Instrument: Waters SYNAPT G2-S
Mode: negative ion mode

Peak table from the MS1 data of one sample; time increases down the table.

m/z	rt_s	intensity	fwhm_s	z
255.232	459	3.7e2	4	-
283.263	462	6.0e2	4	-
154.950	468	1.8e2	4	-
82.957	469	2.7e2	1	-
283.264	472	6.1e2	2	-
172.959	476	2.8e2	3	-
154.949	480	2.0e2	2	-
255.234	481	3.7e2	3	1
232.924	484	1.9e2	1	-
183.070	486	1.8e2	2	-
255.234	488	3.8e2	1	-
172.960	491	2.2e2	4	-
255.236	491	2.7e2	3	-
154.949	493	2.4e2	6	-
141.019	497	3.8e2	5	-
82.957	497	1.9e2	2	-
232.925	501	1.9e2	3	-
141.020	503	2.5e2	2	-
255.233	504	2.7e2	7	-
283.263	505	5.2e2	4	-
255.234	508	4.1e2	1	-
232.977	509	2.3e2	1	-
82.958	510	2.3e2	2	-
154.951	510	2.3e2	2	-
514.277	513	3.9e2	2	-
154.950	518	2.6e2	5	-
283.264	519	5.7e2	5	-
515.280	519	1.9e2	2	-
172.959	521	2.7e2	4	-
255.234	521	4.0e2	2	-
255.232	523	3.5e2	2	-
141.020	524	2.8e2	3	-
284.267	524	2.1e2	3	-
515.280	531	3.7e2	4	-
172.960	531	2.3e2	3	-
232.925	533	2.0e2	10	-
255.233	535	3.8e2	2	-
116.976	535	2.0e2	4	-
141.020	536	3.2e2	2	-
516.279	537	2.0e2	4	-
